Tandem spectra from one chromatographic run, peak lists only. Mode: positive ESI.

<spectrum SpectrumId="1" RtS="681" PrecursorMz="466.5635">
<mz_array>102.898 127.143 184.888 213.234 226.950 230.912 243.289 265.962 273.101 329.660 337.994 340.156 347.240 352.801 384.216 386.971 427.293 463.278 463.325 463.792 464.287 464.525</mz_array>
<intensity_array>0.515 0.435 0.465 0.455 1.000 0.485 0.445 1.000 0.414 0.616 0.414 0.435 0.394 0.374 0.374 0.404 0.445 1.000 0.384 0.566 0.950 0.475</intensity_array>
</spectrum>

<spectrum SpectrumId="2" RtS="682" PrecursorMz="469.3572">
<mz_array>147.055 172.115 190.901 200.953 226.985 232.142 249.110 270.237 298.314 352.822 360.334 388.978 425.874 430.036 438.189 463.722 466.314 466.535 466.827 467.319 467.541 467.801</mz_array>
<intensity_array>0.077 0.060 0.063 0.059 0.080 0.056 0.070 0.057 0.056 0.070 0.067 0.059 0.068 0.060 0.077 0.064 0.135 1.000 0.131 0.075 0.929 0.073</intensity_array>
</spectrum>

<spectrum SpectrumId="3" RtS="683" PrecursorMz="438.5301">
<mz_array>133.162 139.118 162.939 239.165 240.269 242.734 254.872 259.080 269.302 301.201 307.127 311.007 324.118 334.964 353.128 371.161 371.212 372.161 373.132 392.798 396.158 406.211</mz_array>
<intensity_array>0.511 0.489 0.663 0.511 0.446 0.554 0.446 0.674 0.500 0.456 0.533 0.467 0.489 0.467 0.533 1.000 0.456 0.446 0.467 0.620 0.511 0.500</intensity_array>
</spectrum>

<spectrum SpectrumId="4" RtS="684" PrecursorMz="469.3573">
<mz_array>120.946 132.985 158.965 175.151 183.961 214.261 226.955 241.152 242.282 265.960 275.107 329.183 330.014 353.803 465.961 466.287 466.319 466.530 467.096 467.311 467.538 467.768</mz_array>
<intensity_array>0.081 0.077 0.081 0.128 0.071 0.091 0.073 0.098 0.091 0.087 0.081 0.075 0.116 0.081 0.083 0.108 0.195 1.000 0.146 0.079 0.640 0.075</intensity_array>
</spectrum>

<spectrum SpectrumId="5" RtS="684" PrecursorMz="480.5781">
<mz_array>90.974 160.066 186.086 242.278 250.257 259.272 268.300 273.150 302.063 320.866 343.137 345.987 371.158 383.447 413.739 426.840 441.304 442.298 447.284 448.472 461.303 478.542</mz_array>
<intensity_array>0.683 0.650 0.700 1.000 0.733 0.817 0.600 0.583 0.783 0.633 0.666 0.766 0.600 0.733 0.817 0.700 0.934 0.733 0.683 0.683 0.666 0.683</intensity_array>
</spectrum>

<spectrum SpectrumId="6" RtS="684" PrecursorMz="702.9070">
<mz_array>67.946 155.151 158.963 226.950 266.962 294.936 315.148 317.878 362.923 363.924 430.913 433.929 498.896 662.347 669.963 671.991 677.409 699.729 700.071 700.491 700.629 701.390</mz_array>
<intensity_array>0.139 0.102 0.500 1.000 0.102 0.188 0.111 0.111 0.234 0.113 0.991 0.130 0.111 0.107 0.201 0.104 0.109 0.104 0.118 0.157 0.109 0.317</intensity_array>
</spectrum>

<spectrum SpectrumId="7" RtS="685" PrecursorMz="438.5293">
<mz_array>163.005 214.252 226.949 242.291 270.319 304.885 371.156 372.168 372.936 387.041 399.203 410.729 426.310</mz_array>
<intensity_array>0.820 0.936 0.616 0.910 0.500 0.539 1.000 0.693 0.539 0.513 0.487 0.474 0.577</intensity_array>
</spectrum>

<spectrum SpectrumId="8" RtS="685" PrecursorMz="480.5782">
<mz_array>159.965 194.781 210.121 226.953 254.304 256.267 256.323 258.277 273.924 285.335 326.239 331.089 337.149 340.215 344.136 354.071 414.999 420.887 435.344 451.233 477.325 478.536</mz_array>
<intensity_array>0.782 0.551 0.826 0.609 0.594 1.000 0.652 0.580 0.638 0.652 0.667 0.638 0.681 0.681 0.681 0.768 0.638 0.667 0.551 0.754 0.899 0.652</intensity_array>
</spectrum>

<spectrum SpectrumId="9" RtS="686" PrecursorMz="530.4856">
<mz_array>158.962 177.113 194.970 209.110 225.104 226.953 227.951 262.265 275.113 301.728 324.251 326.887 362.932 395.220 414.774 463.769 497.292 525.288 528.437 528.480 528.551 528.661</mz_array>
<intensity_array>0.207 0.097 0.104 0.111 0.097 1.000 0.157 0.104 0.120 0.154 0.097 0.115 0.194 0.106 0.104 0.127 0.120 0.108 0.115 0.124 0.254 0.122</intensity_array>
</spectrum>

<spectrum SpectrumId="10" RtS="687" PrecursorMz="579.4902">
<mz_array>188.973 226.953 242.275 254.285 256.253 263.123 265.096 282.323 282.709 311.320 337.215 476.264 493.575 514.814 536.577 558.471 576.373 577.321 577.370 577.417 577.509 577.877</mz_array>
<intensity_array>0.525 0.862 0.525 0.775 0.487 0.525 0.500 1.000 0.862 0.537 0.500 0.487 0.487 0.475 0.937 0.562 0.687 0.950 0.525 0.900 1.000 0.625</intensity_array>
</spectrum>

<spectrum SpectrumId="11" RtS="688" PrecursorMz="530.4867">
<mz_array>83.925 136.109 156.140 190.981 219.092 226.953 227.956 316.795 357.154 362.189 362.939 390.331 403.238 427.232 431.911 464.019 468.286 478.845 491.108 515.575 521.044 528.551</mz_array>
<intensity_array>0.180 0.192 0.214 0.173 0.165 1.000 0.180 0.203 0.192 0.173 0.203 0.169 0.218 0.169 0.248 0.184 0.162 0.203 0.177 0.169 0.173 0.207</intensity_array>
</spectrum>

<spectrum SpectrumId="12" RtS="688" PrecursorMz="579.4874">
<mz_array>226.948 254.285 282.308 331.104 333.360 361.329 373.229 390.311 407.088 416.786 442.869 452.415 462.220 469.320 479.246 510.337 524.229 565.573 568.806 576.899 577.500 577.740</mz_array>
<intensity_array>0.781 1.000 0.549 0.561 0.585 0.512 0.573 0.573 0.659 0.573 0.549 0.585 0.549 0.512 0.525 0.525 0.573 0.720 0.537 0.781 0.683 0.537</intensity_array>
</spectrum>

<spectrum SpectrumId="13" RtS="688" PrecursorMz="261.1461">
<mz_array>149.075 166.809 180.991 188.979 229.153 259.017 259.102</mz_array>
<intensity_array>0.926 0.704 0.815 1.000 0.667 0.889 0.778</intensity_array>
</spectrum>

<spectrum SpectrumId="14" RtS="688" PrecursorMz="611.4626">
<mz_array>155.040 158.960 161.920 200.948 226.948 252.863 282.317 283.269 304.327 320.810 320.860 328.715 336.928 390.337 446.911 520.576 566.629 591.541 597.481 608.344 608.456 609.489</mz_array>
<intensity_array>0.439 0.408 0.490 0.408 0.632 0.510 0.694 0.510 0.500 0.459 0.439 0.429 0.500 1.000 0.510 0.490 0.429 0.459 0.500 0.510 0.449 0.429</intensity_array>
</spectrum>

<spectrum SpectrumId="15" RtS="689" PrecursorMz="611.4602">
<mz_array>160.972 226.950 243.949 244.082 245.075 252.884 288.150 360.315 361.323 390.334 391.338 392.339 408.973 422.317 459.222 474.945 576.908 603.959 607.172 608.359 608.673 609.184</mz_array>
<intensity_array>0.309 0.360 0.302 0.316 0.309 0.388 0.309 0.784 0.395 0.697 1.000 0.388 0.331 0.309 0.324 0.345 0.460 0.410 0.324 0.338 0.453 0.338</intensity_array>
</spectrum>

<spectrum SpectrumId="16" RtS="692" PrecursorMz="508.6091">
<mz_array>158.965 226.951 233.850 245.125 251.257 254.279 256.257 257.270 281.349 284.299 305.902 327.201 371.159 414.291 438.274 440.144 442.303 469.338 480.566 505.437 506.361 506.570</mz_array>
<intensity_array>0.269 0.632 0.286 0.263 0.286 0.404 0.404 0.439 0.263 0.643 0.263 0.362 0.427 0.351 0.257 0.322 0.257 0.421 0.257 0.327 0.404 1.000</intensity_array>
</spectrum>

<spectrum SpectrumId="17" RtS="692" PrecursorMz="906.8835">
<mz_array>158.964 226.952 242.925 299.217 362.926 430.908 522.601 540.289 547.255 566.883 591.272 593.236 613.253 634.878 656.901 702.878 770.851 872.843 903.571 904.542 904.554 904.574</mz_array>
<intensity_array>0.244 1.000 0.158 0.108 0.202 0.121 0.117 0.098 0.112 0.117 0.098 0.104 0.098 0.183 0.100 0.240 0.210 0.135 0.175 0.187 0.104 0.154</intensity_array>
</spectrum>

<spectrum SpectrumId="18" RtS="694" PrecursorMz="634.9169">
<mz_array>158.965 180.065 202.987 226.952 291.231 294.943 296.094 296.992 311.196 362.924 364.931 372.167 430.914 431.920 482.528 498.712 498.893 566.882 597.201 624.852 631.376 632.507</mz_array>
<intensity_array>0.406 0.113 0.087 1.000 0.098 0.089 0.096 0.091 0.087 0.611 0.102 0.091 0.493 0.167 0.122 0.089 0.130 0.100 0.104 0.102 0.100 0.198</intensity_array>
</spectrum>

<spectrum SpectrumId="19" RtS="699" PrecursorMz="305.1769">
<mz_array>162.213 167.163 180.100 188.984 223.167 235.132 236.910 239.159 260.190 263.129 264.108 280.881 303.107 303.145 303.178</mz_array>
<intensity_array>0.246 0.308 0.240 0.288 0.274 0.260 0.431 0.336 0.349 0.253 0.240 0.267 0.343 1.000 0.295</intensity_array>
</spectrum>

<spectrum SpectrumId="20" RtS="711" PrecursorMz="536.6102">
<mz_array>172.168 259.223 260.232 270.310 283.262 301.207 311.349 334.350 346.978 360.143 401.934 419.183 434.240 435.249 438.515 495.900 505.237 533.326 533.845 534.255 534.597 534.816</mz_array>
<intensity_array>0.356 0.500 0.492 0.356 0.458 0.441 0.356 0.458 0.364 0.475 0.441 0.356 0.373 0.373 0.356 0.373 0.559 0.449 0.483 1.000 0.610 0.364</intensity_array>
</spectrum>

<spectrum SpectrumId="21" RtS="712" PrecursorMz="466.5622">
<mz_array>159.004 191.955 201.101 219.156 227.006 256.312 261.194 266.031 329.320 361.207 363.006 381.418 383.256 387.691 397.825 398.937 418.480 426.408 431.032 463.403 463.469 466.560</mz_array>
<intensity_array>1.000 0.658 0.585 0.598 0.585 0.573 0.585 1.000 0.988 0.573 0.756 0.585 0.573 0.537 0.561 0.671 0.537 0.647 0.683 0.829 0.585 0.573</intensity_array>
</spectrum>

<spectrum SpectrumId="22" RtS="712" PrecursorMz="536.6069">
<mz_array>146.131 194.906 259.140 283.051 284.357 340.275 395.315 431.032 447.332 453.916 463.406 471.891 489.928 495.671 507.409 517.652 519.714 519.905 520.718 521.390 533.380 534.459</mz_array>
<intensity_array>0.687 0.656 0.641 0.656 1.000 0.734 0.625 0.781 0.734 0.656 0.625 0.781 0.875 0.687 0.641 0.641 0.719 0.797 0.813 0.766 0.781 0.703</intensity_array>
</spectrum>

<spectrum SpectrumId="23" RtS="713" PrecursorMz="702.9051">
<mz_array>154.194 159.039 227.033 227.062 266.081 295.078 351.316 363.104 364.110 431.124 432.131 433.132 499.143 520.550 567.161 699.323 699.837 699.960 700.333 700.757 700.940 700.989</mz_array>
<intensity_array>0.065 0.297 0.074 0.376 0.097 0.130 0.084 0.553 0.071 1.000 0.178 0.102 0.281 0.074 0.291 0.099 0.196 0.067 0.074 0.090 0.088 0.093</intensity_array>
</spectrum>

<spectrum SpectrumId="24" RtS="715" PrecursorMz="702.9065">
<mz_array>91.020 159.039 227.060 251.281 263.264 295.082 328.163 363.101 431.121 431.356 432.125 432.197 433.125 499.135 567.151 635.178 637.205 699.027 699.321 699.831 699.990 700.935</mz_array>
<intensity_array>0.075 0.461 1.000 0.081 0.088 0.081 0.081 0.381 0.996 0.089 0.103 0.077 0.094 0.300 0.137 0.091 0.109 0.075 0.190 0.167 0.083 0.077</intensity_array>
</spectrum>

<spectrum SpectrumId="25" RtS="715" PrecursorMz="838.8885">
<mz_array>146.186 159.042 224.243 227.061 291.333 292.356 295.078 337.277 363.103 364.122 431.124 499.122 499.154 567.162 574.726 585.172 585.737 635.187 703.204 704.211 771.203 835.949</mz_array>
<intensity_array>0.092 0.171 0.108 1.000 0.118 0.096 0.090 0.092 0.173 0.090 0.265 0.114 0.094 0.202 0.099 0.101 0.219 0.239 0.403 0.105 0.121 0.127</intensity_array>
</spectrum>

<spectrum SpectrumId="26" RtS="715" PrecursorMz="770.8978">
<mz_array>159.041 161.047 227.061 266.292 363.105 364.103 429.404 431.119 448.100 480.777 499.144 567.163 568.166 570.192 571.586 631.884 635.181 636.200 700.007 703.198 705.238 767.837</mz_array>
<intensity_array>0.294 0.109 1.000 0.090 0.240 0.123 0.096 0.184 0.094 0.096 0.382 0.209 0.096 0.119 0.092 0.092 0.261 0.106 0.098 0.198 0.106 0.102</intensity_array>
</spectrum>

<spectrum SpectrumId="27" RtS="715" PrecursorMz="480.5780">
<mz_array>106.969 157.202 159.036 227.042 276.276 335.378 378.903 403.017 415.501 439.207 441.507 442.538 465.750 477.531 478.510 478.562</mz_array>
<intensity_array>0.468 0.519 0.544 0.507 0.633 0.468 0.468 0.658 0.443 0.607 1.000 0.544 0.620 0.481 0.633 0.481</intensity_array>
</spectrum>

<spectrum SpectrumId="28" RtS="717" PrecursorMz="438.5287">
<mz_array>125.096 185.981 188.244 201.046 271.275 301.120 305.040 353.288 355.357 371.350 413.741 435.530 436.432</mz_array>
<intensity_array>0.736 0.868 0.660 0.717 0.736 0.792 0.830 0.717 0.812 0.792 1.000 0.736 0.981</intensity_array>
</spectrum>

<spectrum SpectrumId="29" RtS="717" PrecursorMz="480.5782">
<mz_array>146.190 190.040 201.043 227.060 239.134 244.053 257.200 277.282 342.307 345.334 374.352 403.380 413.389 413.442 441.525 442.508 477.713 478.566 478.720</mz_array>
<intensity_array>0.494 0.506 0.482 0.457 0.445 0.568 0.691 0.494 0.469 0.469 0.518 0.531 0.469 0.555 0.592 0.445 0.445 0.543 1.000</intensity_array>
</spectrum>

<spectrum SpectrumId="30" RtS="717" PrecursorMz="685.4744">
<mz_array>202.055 227.063 243.792 263.231 272.832 311.063 312.100 363.097 363.353 365.340 429.407 470.159 499.141 522.281 621.607 635.184 650.635 674.239 681.915 683.756 683.774 683.954</mz_array>
<intensity_array>0.358 0.772 0.366 0.341 0.350 0.350 0.415 0.601 0.350 0.341 0.366 0.390 0.358 0.341 0.382 0.358 0.341 0.415 0.488 1.000 0.919 0.455</intensity_array>
</spectrum>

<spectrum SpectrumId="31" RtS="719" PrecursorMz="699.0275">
<mz_array>159.037 202.224 227.060 228.061 234.270 266.048 295.085 341.390 363.101 431.118 472.713 473.657 500.134 544.690 561.298 567.170 605.953 632.828 635.159 635.207 696.784 696.884</mz_array>
<intensity_array>0.323 0.091 1.000 0.091 0.104 0.089 0.222 0.132 0.323 0.857 0.089 0.087 0.089 0.122 0.087 0.346 0.095 0.095 0.219 0.157 0.089 0.139</intensity_array>
</spectrum>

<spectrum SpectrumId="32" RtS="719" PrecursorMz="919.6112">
<mz_array>227.060 363.090 431.123 477.489 503.482 506.511 507.516 518.481 519.522 520.525 535.508 536.504 563.535 564.537 578.566 579.571 591.550 622.575 623.576 652.586 720.693 918.016</mz_array>
<intensity_array>0.710 0.535 0.623 0.721 0.836 0.825 0.891 0.913 0.530 0.628 0.683 0.847 0.967 0.590 1.000 0.628 0.563 0.590 0.552 0.590 0.617 0.683</intensity_array>
</spectrum>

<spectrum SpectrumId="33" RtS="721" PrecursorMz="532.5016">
<mz_array>217.031 227.062 237.100 267.111 295.078 318.959 331.405 363.099 401.383 435.488 444.512 447.438 463.496 464.500 466.437 501.514 506.475 515.466 529.621 529.771 530.702 530.788</mz_array>
<intensity_array>0.146 1.000 0.190 0.220 0.153 0.205 0.149 0.272 0.172 0.149 0.149 0.157 0.142 0.142 0.142 0.179 0.157 0.175 0.153 0.164 0.157 0.519</intensity_array>
</spectrum>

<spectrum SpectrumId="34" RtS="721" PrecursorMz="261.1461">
<mz_array>108.032 183.950 189.076 233.226 244.137 259.283 261.145</mz_array>
<intensity_array>0.657 0.771 0.472 0.586 0.685 0.629 1.000</intensity_array>
</spectrum>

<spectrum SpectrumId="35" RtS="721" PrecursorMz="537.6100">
<mz_array>227.057 265.169 266.091 337.094 355.889 405.108 433.426 448.145 470.150 473.133 493.787 494.767 499.528 506.475 507.550 519.051 521.844 534.650 535.083 535.535 535.724 535.828</mz_array>
<intensity_array>0.854 0.389 0.476 0.893 0.544 0.427 0.437 0.427 0.398 0.427 0.389 0.447 0.456 0.466 0.427 0.389 0.398 0.514 0.447 1.000 0.476 0.379</intensity_array>
</spectrum>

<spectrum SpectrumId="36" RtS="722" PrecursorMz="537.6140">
<mz_array>139.105 198.076 227.065 266.092 318.947 331.089 423.311 436.423 441.502 459.156 464.529 472.015 493.794 494.762 503.142 507.519 517.116 534.005 534.581 535.082 535.520 535.557</mz_array>
<intensity_array>0.344 0.405 0.359 0.382 0.580 0.351 0.397 0.336 0.428 0.512 0.344 0.428 0.397 0.351 0.397 0.344 0.389 0.344 0.344 0.336 1.000 0.359</intensity_array>
</spectrum>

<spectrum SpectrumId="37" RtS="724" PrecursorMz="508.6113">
<mz_array>142.125 187.036 227.061 254.265 293.323 295.084 332.344 371.334 372.351 420.416 420.678 437.364 439.369 441.169 443.545 460.475 469.552 494.734 501.113 505.508 506.787 506.806</mz_array>
<intensity_array>0.435 0.416 0.445 0.426 0.465 0.485 0.445 0.455 0.515 0.465 0.465 0.455 1.000 0.495 0.544 0.594 0.505 0.435 0.416 0.465 0.772 0.822</intensity_array>
</spectrum>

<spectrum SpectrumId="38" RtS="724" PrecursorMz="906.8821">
<mz_array>159.041 162.046 227.061 329.404 363.101 431.123 431.158 499.153 501.153 507.533 509.822 567.168 593.095 631.537 635.178 703.210 771.202 771.740 772.231 862.355 903.986 905.073</mz_array>
<intensity_array>0.254 0.089 1.000 0.093 0.340 0.195 0.085 0.237 0.085 0.085 0.097 0.157 0.085 0.118 0.393 0.344 0.121 0.108 0.116 0.091 0.159 0.087</intensity_array>
</spectrum>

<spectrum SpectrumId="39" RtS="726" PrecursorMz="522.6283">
<mz_array>111.103 184.977 227.066 497.413 520.625 520.839</mz_array>
<intensity_array>0.467 0.493 0.553 0.408 0.382 1.000</intensity_array>
</spectrum>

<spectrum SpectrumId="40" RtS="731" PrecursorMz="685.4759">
<mz_array>121.050 201.052 227.060 243.038 243.301 245.253 266.082 286.218 321.008 366.266 412.443 467.526 479.337 514.707 614.357 618.642 643.662 667.448 683.351 683.754 683.849 683.944</mz_array>
<intensity_array>0.177 0.198 0.766 0.190 0.218 0.182 0.198 0.206 0.177 0.190 0.198 0.226 0.214 0.182 0.182 0.190 0.210 0.182 0.210 1.000 0.246 0.270</intensity_array>
</spectrum>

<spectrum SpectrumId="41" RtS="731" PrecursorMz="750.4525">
<mz_array>145.070 195.235 227.064 302.186 315.341 363.103 494.802 581.858 670.774 677.644 686.765 687.536 709.721 710.724 711.716 712.720 713.716 747.195 747.915 747.975 748.204 748.865</mz_array>
<intensity_array>0.053 0.053 0.109 0.049 0.048 0.090 0.079 0.057 0.049 0.048 0.056 0.047 1.000 0.317 0.605 0.251 0.079 0.188 0.067 0.070 0.232 0.048</intensity_array>
</spectrum>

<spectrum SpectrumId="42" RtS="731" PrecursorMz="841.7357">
<mz_array>159.037 227.059 266.090 291.329 363.100 431.124 461.434 499.132 517.429 517.501 559.512 564.747 567.159 568.167 572.809 585.719 591.546 592.548 603.574 635.176 703.198 839.184</mz_array>
<intensity_array>0.101 1.000 0.068 0.068 0.060 0.202 0.062 0.119 0.068 0.066 0.105 0.067 0.313 0.077 0.069 0.078 0.090 0.077 0.085 0.136 0.133 0.097</intensity_array>
</spectrum>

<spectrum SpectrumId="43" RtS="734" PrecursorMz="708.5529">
<mz_array>227.065 363.347 383.327 439.415 440.426 495.504 496.509 497.511 551.595 552.597 607.682 608.683 609.692 663.775 664.778 665.788 705.138 705.861</mz_array>
<intensity_array>0.033 0.034 0.032 0.140 0.088 0.767 0.329 0.045 0.318 0.182 0.221 0.081 0.041 1.000 0.494 0.166 0.041 0.037</intensity_array>
</spectrum>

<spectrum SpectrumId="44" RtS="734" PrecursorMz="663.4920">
<mz_array>159.052 227.060 228.068 268.101 363.104 383.321 384.331 431.121 439.412 439.719 440.420 451.252 495.425 495.505 496.499 551.598 552.599 600.770 607.683 608.689 618.702 661.771</mz_array>
<intensity_array>0.136 0.265 0.144 0.126 0.242 0.157 0.147 0.303 0.583 0.144 0.440 0.128 0.131 1.000 0.373 0.198 0.139 0.128 0.334 0.131 0.147 0.237</intensity_array>
</spectrum>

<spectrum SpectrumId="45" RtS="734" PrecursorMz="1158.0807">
<mz_array>185.807 227.058 278.958 308.267 363.106 439.435 459.156 491.101 491.366 493.588 494.668 494.804 495.808 496.808 497.837 499.150 508.399 669.270 703.675 772.293 822.925 1006.523</mz_array>
<intensity_array>0.061 0.156 0.047 0.051 0.100 0.048 0.046 0.049 0.058 0.048 0.061 1.000 0.335 0.074 0.062 0.100 0.058 0.051 0.066 0.055 0.048 0.047</intensity_array>
</spectrum>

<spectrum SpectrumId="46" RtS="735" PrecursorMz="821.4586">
<mz_array>157.182 158.169 159.039 161.183 162.205 176.038 199.212 227.058 229.074 236.224 517.156 537.854 538.491 585.157 634.768 655.717 685.764 686.771 687.777 728.815 751.889 818.864</mz_array>
<intensity_array>0.116 0.085 0.078 0.157 0.159 0.103 0.099 0.254 0.081 0.081 0.109 0.095 0.083 0.091 0.083 0.078 1.000 0.547 0.205 0.087 0.114 0.081</intensity_array>
</spectrum>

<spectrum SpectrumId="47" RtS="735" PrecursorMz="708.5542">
<mz_array>383.327 439.416 440.418 441.419 495.505 496.508 497.512 498.520 551.596 552.599 553.613 607.685 608.687 663.773 664.778 665.777</mz_array>
<intensity_array>0.052 0.242 0.045 0.033 1.000 0.335 0.082 0.034 0.496 0.155 0.070 0.244 0.065 0.719 0.314 0.114</intensity_array>
</spectrum>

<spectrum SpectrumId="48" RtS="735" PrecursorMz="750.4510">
<mz_array>227.063 653.632 685.768 686.769 693.690 709.722 710.728 711.724 712.725 713.737 748.208</mz_array>
<intensity_array>0.035 0.033 0.267 0.096 0.042 1.000 0.577 0.613 0.307 0.091 0.031</intensity_array>
</spectrum>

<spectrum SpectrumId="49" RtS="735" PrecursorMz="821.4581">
<mz_array>150.150 157.170 159.040 161.187 162.189 163.202 227.064 281.068 363.099 380.113 432.122 489.560 499.142 583.666 683.337 685.771 685.842 686.773 687.782 753.901 818.023 818.945</mz_array>
<intensity_array>0.066 0.071 0.125 0.066 0.076 0.174 0.101 0.066 0.091 0.075 0.068 0.081 0.063 0.084 0.066 1.000 0.081 0.509 0.097 0.066 0.075 0.068</intensity_array>
</spectrum>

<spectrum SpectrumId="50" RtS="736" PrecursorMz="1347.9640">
<mz_array>227.059 431.123 447.110 451.410 489.102 541.370 567.148 672.200 682.903 685.071 685.768 686.772 687.772 688.718 726.807 727.812 771.222 784.056 842.943 1039.346 1231.920 1325.614</mz_array>
<intensity_array>0.043 0.048 0.049 0.047 0.056 0.055 0.060 0.051 0.042 0.047 1.000 0.611 0.164 0.050 0.064 0.051 0.073 0.048 0.042 0.044 0.055 0.049</intensity_array>
</spectrum>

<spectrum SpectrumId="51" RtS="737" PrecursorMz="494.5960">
<mz_array>159.043 194.801 205.020 227.062 234.975 279.015 283.720 295.083 318.178 357.318 363.098 371.315 424.357 427.450 452.019 453.997 478.910 491.512 491.556 491.698 492.541</mz_array>
<intensity_array>0.299 0.137 0.148 1.000 0.158 0.144 0.130 0.184 0.169 0.162 0.184 0.140 0.155 0.158 0.227 0.144 0.148 0.155 0.144 0.140 0.205</intensity_array>
</spectrum>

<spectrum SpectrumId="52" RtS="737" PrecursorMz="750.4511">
<mz_array>685.766 686.767 693.687 709.724 710.727 711.722 712.726 713.730</mz_array>
<intensity_array>0.149 0.056 0.032 1.000 0.421 0.585 0.229 0.041</intensity_array>
</spectrum>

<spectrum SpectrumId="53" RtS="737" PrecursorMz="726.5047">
<mz_array>685.769 686.772 687.774</mz_array>
<intensity_array>1.000 0.413 0.102</intensity_array>
</spectrum>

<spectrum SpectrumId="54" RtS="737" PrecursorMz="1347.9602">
<mz_array>227.063 266.081 295.081 431.132 493.354 507.870 535.590 622.218 635.177 651.275 663.792 683.534 684.184 685.768 686.774 688.767 691.704 723.805 771.022 853.081 1043.324 1328.854</mz_array>
<intensity_array>0.068 0.061 0.056 0.077 0.070 0.061 0.061 0.064 0.085 0.057 0.056 0.060 0.057 1.000 0.570 0.124 0.067 0.056 0.063 0.061 0.059 0.063</intensity_array>
</spectrum>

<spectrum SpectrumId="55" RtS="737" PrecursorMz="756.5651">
<mz_array>159.039 160.055 217.022 219.207 227.066 658.259 685.765 686.771 687.599 687.769 688.790 695.685 710.723 711.723 712.730 713.730 713.872 714.751 715.725 753.768 753.875 754.793</mz_array>
<intensity_array>0.046 0.038 0.039 0.039 0.090 0.037 0.348 0.307 0.037 0.105 0.043 0.042 0.075 0.716 1.000 0.339 0.038 0.089 0.041 0.047 0.060 0.099</intensity_array>
</spectrum>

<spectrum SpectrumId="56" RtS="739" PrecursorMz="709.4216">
<mz_array>217.032 227.057 265.050 439.409 440.406 495.499 495.806 496.502 497.505 507.382 551.588 552.598 607.681 608.681 663.769 664.769 665.776 695.676 701.405 705.831 706.835 707.834</mz_array>
<intensity_array>0.069 0.092 0.059 0.221 0.205 0.573 0.066 0.286 0.074 0.057 0.349 0.315 0.205 0.081 1.000 0.610 0.128 0.063 0.062 0.084 0.057 0.093</intensity_array>
</spectrum>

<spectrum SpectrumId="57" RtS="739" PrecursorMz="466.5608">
<mz_array>135.139 198.071 266.087 401.188 401.436 425.473 446.419 450.699 463.524 464.523</mz_array>
<intensity_array>0.644 0.848 0.542 0.695 0.712 0.746 0.678 0.644 0.559 1.000</intensity_array>
</spectrum>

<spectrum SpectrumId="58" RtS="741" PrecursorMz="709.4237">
<mz_array>227.058 276.291 363.096 431.109 439.405 440.414 494.798 495.497 496.505 551.589 552.598 584.668 606.455 607.678 608.681 663.767 664.771 665.789 706.132 706.837 707.794 707.865</mz_array>
<intensity_array>0.184 0.088 0.132 0.173 0.337 0.125 0.086 0.574 0.186 0.350 0.181 0.073 0.079 0.226 0.089 1.000 0.351 0.158 0.081 0.101 0.098 0.155</intensity_array>
</spectrum>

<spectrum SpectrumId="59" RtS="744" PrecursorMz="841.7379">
<mz_array>158.963 163.013 181.074 207.095 212.210 226.765 226.952 228.949 294.934 320.864 362.925 430.910 498.899 566.893 595.449 634.869 702.874 703.880 770.837 771.502 800.289 839.675</mz_array>
<intensity_array>0.154 0.062 0.061 0.064 0.058 0.065 1.000 0.058 0.125 0.067 0.149 0.219 0.065 0.344 0.065 0.219 0.217 0.069 0.074 0.065 0.086 0.146</intensity_array>
</spectrum>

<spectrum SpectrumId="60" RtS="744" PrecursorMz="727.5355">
<mz_array>158.964 200.943 226.953 338.936 468.295 498.306 657.359 685.438 686.438 687.441 688.456 703.456 705.455 723.543 725.541</mz_array>
<intensity_array>0.033 0.032 0.069 0.031 0.031 0.044 0.048 1.000 0.354 0.180 0.047 0.032 0.033 0.037 0.037</intensity_array>
</spectrum>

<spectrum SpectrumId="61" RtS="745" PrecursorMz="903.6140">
<mz_array>158.961 181.959 226.952 252.885 294.937 362.924 430.919 498.893 508.437 538.272 539.256 566.887 625.282 634.877 702.863 770.837 825.499 825.542 838.857 886.551 887.556 901.636</mz_array>
<intensity_array>0.234 0.103 1.000 0.092 0.142 0.178 0.151 0.124 0.092 0.099 0.112 0.128 0.104 0.255 0.300 0.131 0.112 0.151 0.108 0.216 0.088 0.128</intensity_array>
</spectrum>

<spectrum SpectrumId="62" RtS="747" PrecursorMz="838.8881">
<mz_array>159.000 219.142 227.007 228.008 291.260 295.001 328.970 363.012 391.983 423.000 431.023 499.015 567.021 568.039 585.588 635.033 703.038 704.032 771.033 771.044 771.672 838.891</mz_array>
<intensity_array>0.193 0.068 1.000 0.151 0.155 0.090 0.064 0.271 0.066 0.068 0.147 0.125 0.337 0.095 0.079 0.086 0.226 0.083 0.090 0.127 0.069 0.088</intensity_array>
</spectrum>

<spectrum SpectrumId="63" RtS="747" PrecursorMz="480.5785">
<mz_array>91.013 159.011 227.003 257.160 273.321 274.989 280.959 303.074 343.204 413.374 441.405 442.393 477.340 478.398</mz_array>
<intensity_array>0.684 0.720 0.737 1.000 0.737 0.913 0.666 0.842 0.825 0.702 0.579 0.684 0.859 0.684</intensity_array>
</spectrum>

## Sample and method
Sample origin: Cyanobacteria
MS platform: maXis
Preparation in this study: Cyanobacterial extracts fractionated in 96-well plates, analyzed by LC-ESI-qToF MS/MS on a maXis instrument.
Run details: method: LC-ESI-qToF MS/MS, maXis
Project: Cyanobacteria
